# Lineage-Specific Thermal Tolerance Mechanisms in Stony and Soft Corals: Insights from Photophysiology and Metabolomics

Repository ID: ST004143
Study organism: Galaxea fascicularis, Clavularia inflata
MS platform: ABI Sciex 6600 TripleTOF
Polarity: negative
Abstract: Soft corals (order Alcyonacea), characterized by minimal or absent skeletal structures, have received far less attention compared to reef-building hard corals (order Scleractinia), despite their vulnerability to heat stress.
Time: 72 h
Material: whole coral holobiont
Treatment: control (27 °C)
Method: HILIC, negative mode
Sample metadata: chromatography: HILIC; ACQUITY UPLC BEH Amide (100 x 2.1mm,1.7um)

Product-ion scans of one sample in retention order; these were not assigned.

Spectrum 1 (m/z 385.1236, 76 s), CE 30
{"x": [112.0161, 112.0385, 113.0582, 124.0401, 138.0552, 156.0652, 180.0315, 210.0408, 224.0954, 226.0703], "ab": [26, 6, 12, 58, 14, 100, 6, 6, 4, 16]}

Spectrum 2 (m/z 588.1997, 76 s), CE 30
{"x": [148.0055, 156.0655, 199.0610, 210.0380, 212.0570, 222.0706, 321.0758, 399.1373, 476.3147, 561.2845], "ab": [5, 34, 3, 3, 3, 7, 4, 100, 5, 3]}

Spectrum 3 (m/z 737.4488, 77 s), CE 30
{"x": [548.2950, 735.1082, 737.4498], "ab": [1, 1, 100]}

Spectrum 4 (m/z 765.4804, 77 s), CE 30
{"x": [765.4792], "ab": [100]}

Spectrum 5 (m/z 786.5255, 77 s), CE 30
{"x": [726.5420, 750.5546, 763.0413, 765.4789, 786.5187], "ab": [2, 13, 2, 100, 38]}

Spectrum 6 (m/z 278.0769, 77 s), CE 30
{"x": [41.9991, 52.0204, 89.0244, 100.0017, 107.0247, 109.0399, 137.0339, 153.0305, 164.0515, 192.0369], "ab": [100, 12, 2, 2, 2, 40, 2, 45, 2, 5]}

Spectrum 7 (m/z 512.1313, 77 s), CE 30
{"x": [148.0104, 154.0448, 156.0680, 180.0262, 252.0448, 276.2009, 296.1204, 305.0711, 421.2657, 476.3107], "ab": [14, 12, 14, 6, 12, 28, 17, 8, 25, 100]}

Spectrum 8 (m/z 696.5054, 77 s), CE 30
{"x": [614.4518, 669.4954, 696.5034], "ab": [4, 87, 100]}

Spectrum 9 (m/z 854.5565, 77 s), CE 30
{"x": [89.0223, 117.0176, 303.2320, 494.3467, 736.4955, 736.5318, 736.5949, 780.5521, 780.5923, 854.5446], "ab": [3, 16, 5, 3, 3, 48, 5, 14, 100, 2]}

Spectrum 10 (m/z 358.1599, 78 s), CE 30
{"x": [107.0611, 125.0603, 142.0854, 169.0501], "ab": [5, 14, 5, 100]}

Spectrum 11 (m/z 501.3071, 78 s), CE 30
{"x": [78.9596, 152.9949, 419.2534, 474.2989, 501.3016], "ab": [2, 1, 32, 100, 1]}

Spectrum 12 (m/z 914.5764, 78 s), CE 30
{"x": [136.0072, 163.0167, 737.5150, 737.5437, 738.5328, 738.5563, 781.5743, 796.6223, 796.6740, 882.5281], "ab": [7, 100, 4, 10, 5, 5, 5, 9, 6, 9]}

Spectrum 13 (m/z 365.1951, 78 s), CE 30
{"x": [97.0302, 137.0610, 139.0751, 141.0910, 151.1088, 155.0708, 209.1192, 220.1169, 303.2701, 347.2555], "ab": [19, 42, 27, 24, 18, 24, 19, 17, 21, 100]}

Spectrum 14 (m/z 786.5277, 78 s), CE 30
{"x": [570.4814, 683.5018, 750.5510, 786.5204], "ab": [4, 4, 45, 100]}

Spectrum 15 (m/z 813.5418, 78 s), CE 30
{"x": [45.9944, 61.9889, 750.5258, 750.5412, 752.5648, 753.5544, 753.6103, 786.5218], "ab": [2, 100, 25, 32, 13, 82, 6, 65]}

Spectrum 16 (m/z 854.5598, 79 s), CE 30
{"x": [89.0250, 117.0195, 303.2331, 574.4854, 733.5061, 736.5441, 778.0577, 780.5948, 794.5473, 854.5657], "ab": [3, 21, 2, 2, 3, 50, 1, 100, 4, 14]}

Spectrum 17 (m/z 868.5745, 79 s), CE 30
{"x": [89.0240, 117.0194, 475.2867, 570.4672, 570.4919, 748.1792, 750.5521, 794.5618, 794.5997, 868.5787], "ab": [8, 35, 2, 1, 1, 1, 100, 2, 2, 35]}

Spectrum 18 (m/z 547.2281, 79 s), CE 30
{"x": [112.0390, 163.0209, 251.2009, 279.1213, 288.1583, 299.0413, 332.1505, 422.1742, 485.2258, 547.2236], "ab": [33, 20, 51, 27, 100, 22, 100, 96, 24, 64]}

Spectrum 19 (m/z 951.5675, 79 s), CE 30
{"x": [765.4688, 863.4724, 919.5469, 951.5732], "ab": [2, 3, 8, 100]}

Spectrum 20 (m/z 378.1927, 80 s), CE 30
{"x": [65.9982, 78.9581, 124.0051, 138.0567, 142.0406, 149.0352, 177.0352, 182.0432, 209.0601, 378.1943], "ab": [4, 8, 4, 4, 5, 18, 5, 7, 11, 100]}

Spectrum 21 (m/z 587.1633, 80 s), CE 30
{"x": [120.0141, 148.0072, 398.1792], "ab": [2, 100, 1]}

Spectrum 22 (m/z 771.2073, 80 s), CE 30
{"x": [61.9873, 136.0066, 163.0090, 163.0186, 220.1064, 265.1449, 385.1298, 475.2953, 535.3010, 653.3831], "ab": [5, 6, 24, 49, 19, 21, 5, 22, 100, 33]}

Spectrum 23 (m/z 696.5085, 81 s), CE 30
{"x": [614.4608, 669.4974, 696.5071], "ab": [2, 84, 100]}

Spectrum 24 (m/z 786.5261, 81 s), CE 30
{"x": [163.0187, 179.0524, 570.4958, 669.4991, 669.5215, 669.5572, 696.5094, 696.5482, 750.5506, 786.5310], "ab": [2, 2, 2, 16, 1, 4, 14, 2, 48, 100]}

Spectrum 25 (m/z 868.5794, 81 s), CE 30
{"x": [45.0337, 89.0245, 117.0190, 475.2877, 570.5159, 750.5527, 794.5758, 808.6525, 868.5823], "ab": [1, 7, 36, 2, 2, 100, 4, 2, 23]}

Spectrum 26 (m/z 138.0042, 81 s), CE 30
{"x": [45.9959, 66.0003, 79.9601, 81.9530, 82.9595, 95.9777, 108.0211, 111.9422], "ab": [47, 42, 25, 37, 9, 20, 100, 29]}

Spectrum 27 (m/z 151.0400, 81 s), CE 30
{"x": [59.0165, 61.9873], "ab": [66, 100]}

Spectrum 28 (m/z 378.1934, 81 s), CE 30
{"x": [65.9979, 78.9594, 96.0120, 108.0096, 122.0544, 135.9468, 149.0339, 185.9512, 209.0548, 378.1937], "ab": [9, 12, 6, 4, 5, 7, 22, 4, 7, 100]}

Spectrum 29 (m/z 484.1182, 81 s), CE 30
{"x": [61.9898, 112.0403, 123.0221, 153.0231, 156.0671, 219.0811, 220.0563, 224.1091, 251.1168, 399.1317], "ab": [33, 41, 15, 26, 100, 52, 31, 10, 22, 42]}

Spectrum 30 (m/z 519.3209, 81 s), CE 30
{"x": [152.9972, 163.0249, 196.0247, 232.0549, 283.2617, 283.2833, 437.2734, 492.3058, 492.3533, 519.3206], "ab": [9, 6, 5, 25, 73, 22, 13, 100, 11, 22]}

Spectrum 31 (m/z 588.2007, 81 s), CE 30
{"x": [148.0052, 156.0643, 184.0592, 199.0617, 210.0394, 222.0731, 226.0735, 353.1017, 367.1088, 399.1372], "ab": [5, 23, 2, 3, 2, 4, 2, 3, 3, 100]}

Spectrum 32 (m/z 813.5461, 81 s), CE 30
{"x": [61.9880, 751.5342, 752.5743, 753.5720], "ab": [100, 1, 4, 33]}

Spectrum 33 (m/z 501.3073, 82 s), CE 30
{"x": [152.9931, 208.0370, 419.2541, 474.2962, 501.3115], "ab": [2, 1, 33, 100, 2]}

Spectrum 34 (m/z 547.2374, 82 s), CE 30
{"x": [111.0090, 112.0410, 251.1896, 251.2011, 288.1581, 305.1321, 332.1479, 422.1648, 422.1878, 503.2360], "ab": [17, 26, 12, 37, 18, 18, 100, 43, 18, 35]}

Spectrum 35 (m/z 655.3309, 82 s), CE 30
{"x": [43.0223, 89.0250, 117.0196, 117.0258, 163.0208, 212.0579, 251.2014, 275.2012, 337.1115, 373.0643], "ab": [12, 13, 40, 7, 28, 20, 10, 100, 23, 6]}

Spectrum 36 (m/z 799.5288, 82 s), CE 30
{"x": [61.9887, 148.0048, 303.2239, 570.4930, 681.4266, 739.5529, 750.5497, 772.5016, 799.5313], "ab": [31, 1, 3, 9, 3, 8, 100, 32, 47]}

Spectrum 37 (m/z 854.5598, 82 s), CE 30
{"x": [45.0357, 89.0235, 117.0173, 303.2256, 736.5366, 780.5576, 780.5891, 780.6421, 794.5696, 854.5705], "ab": [1, 7, 33, 4, 100, 9, 61, 1, 1, 13]}

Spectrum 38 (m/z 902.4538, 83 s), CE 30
{"x": [136.0065, 163.0154, 392.0956, 392.1497, 475.2787, 476.2943, 503.3219, 725.5009, 726.5103, 784.5803], "ab": [11, 34, 12, 9, 8, 49, 100, 9, 9, 7]}

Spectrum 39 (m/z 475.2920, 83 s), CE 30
{"x": [78.9586, 152.9957, 208.0380, 375.2280, 393.2401, 448.2825], "ab": [4, 4, 2, 1, 39, 100]}

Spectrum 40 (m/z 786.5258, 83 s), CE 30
{"x": [119.0334, 163.0163, 179.0565, 536.1587, 570.4869, 750.5389, 750.5651, 750.6310, 786.5254], "ab": [2, 1, 1, 1, 4, 26, 11, 1, 100]}

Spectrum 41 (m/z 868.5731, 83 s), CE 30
{"x": [89.0232, 117.0187, 179.0576, 475.2941, 570.4760, 750.5529, 750.6083, 794.5711, 808.6368, 868.5814], "ab": [10, 48, 1, 2, 1, 100, 3, 1, 1, 38]}

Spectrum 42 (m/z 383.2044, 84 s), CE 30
{"x": [97.0258, 99.0801, 112.0472, 137.0614, 138.0541, 139.0765, 151.1084, 347.2496, 347.2635, 365.2566], "ab": [20, 29, 13, 20, 27, 13, 25, 100, 74, 33]}

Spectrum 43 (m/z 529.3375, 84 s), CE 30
{"x": [156.0693, 163.0198, 175.9659, 208.0301, 234.0468, 447.2810, 502.3265, 502.3470, 502.3998, 529.3395], "ab": [2, 7, 2, 8, 7, 54, 100, 27, 10, 10]}

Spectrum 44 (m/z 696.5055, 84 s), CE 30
{"x": [614.4728, 669.4983, 696.5080], "ab": [1, 82, 100]}

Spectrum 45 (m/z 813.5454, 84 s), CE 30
{"x": [61.9886, 669.4714, 669.5019, 696.5071, 750.5413, 753.5514, 753.5735, 753.6019, 786.5377, 813.5372], "ab": [100, 12, 34, 43, 17, 20, 11, 7, 9, 48]}

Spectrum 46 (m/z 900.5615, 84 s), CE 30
{"x": [117.0207, 136.0125, 146.9706, 148.0042, 148.0136, 163.0150, 782.5972, 782.6292, 813.5312, 840.6548], "ab": [18, 12, 2, 6, 7, 100, 43, 34, 6, 18]}

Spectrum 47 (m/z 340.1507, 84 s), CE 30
{"x": [142.0872, 248.9798], "ab": [22, 100]}

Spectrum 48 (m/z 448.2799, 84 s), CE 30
{"x": [78.9596, 129.0184, 132.0163, 134.0072, 148.0103, 152.9997, 156.0675, 163.0144, 393.2370], "ab": [25, 2, 2, 14, 16, 21, 8, 5, 100]}

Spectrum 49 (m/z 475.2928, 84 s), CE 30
{"x": [78.9589, 152.9951, 208.0366, 375.2272, 393.2415, 448.2828, 475.2875], "ab": [4, 4, 2, 1, 45, 100, 2]}

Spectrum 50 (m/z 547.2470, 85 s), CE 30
{"x": [111.0055, 112.0418, 251.2028, 288.1528, 288.1703, 332.1494, 422.1784, 485.2244, 503.2419, 520.3396], "ab": [54, 76, 75, 44, 47, 100, 67, 58, 29, 36]}

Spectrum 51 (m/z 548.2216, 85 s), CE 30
{"x": [112.0358, 252.2081, 265.1407, 332.1512, 333.1552, 414.2265, 422.1803, 423.1793, 486.2187, 548.2234], "ab": [39, 78, 33, 67, 59, 41, 67, 59, 36, 100]}

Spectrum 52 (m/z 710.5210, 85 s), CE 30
{"x": [521.3340, 628.4669, 683.5077, 710.5186], "ab": [2, 4, 59, 100]}

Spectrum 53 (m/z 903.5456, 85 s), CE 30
{"x": [503.3319, 504.3288, 647.3752, 900.6652, 903.5501], "ab": [6, 5, 1, 3, 100]}

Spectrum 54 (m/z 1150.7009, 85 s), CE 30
{"x": [148.0049, 148.0123, 399.1391, 903.5765, 1150.6953], "ab": [8, 5, 100, 12, 91]}

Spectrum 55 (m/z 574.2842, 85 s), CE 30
{"x": [61.9889, 156.0674, 185.0463, 210.0379, 226.0724, 275.1992, 277.2130, 278.2154, 367.1104, 385.1256], "ab": [100, 14, 18, 12, 16, 12, 15, 27, 20, 27]}

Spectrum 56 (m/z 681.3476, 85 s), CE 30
{"x": [43.0210, 45.0341, 89.0243, 117.0161, 169.0501, 301.2128, 327.2294, 376.0627, 377.2379, 654.4972], "ab": [7, 6, 44, 100, 13, 18, 11, 9, 12, 16]}

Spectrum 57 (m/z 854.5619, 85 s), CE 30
{"x": [89.0237, 117.0182, 303.2269, 570.4940, 736.5317, 736.5912, 750.5225, 750.5459, 780.5844, 854.5642], "ab": [15, 50, 2, 3, 100, 3, 9, 23, 41, 39]}

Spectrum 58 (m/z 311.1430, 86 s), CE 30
{"x": [59.0140, 61.9877, 150.0573, 151.0532], "ab": [35, 100, 87, 25]}

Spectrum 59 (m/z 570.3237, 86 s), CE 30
{"x": [156.0686, 229.1939, 230.1987, 253.0912, 254.0944, 273.1791, 274.1866, 399.1486, 543.3087, 543.3324], "ab": [17, 15, 15, 100, 34, 28, 62, 15, 41, 17]}

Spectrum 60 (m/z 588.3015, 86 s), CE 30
{"x": [148.0050, 156.0648, 210.0379, 212.0490, 222.0753, 353.1000, 399.1390, 476.3143, 503.3190, 588.2938], "ab": [5, 32, 3, 3, 6, 3, 100, 5, 4, 2]}
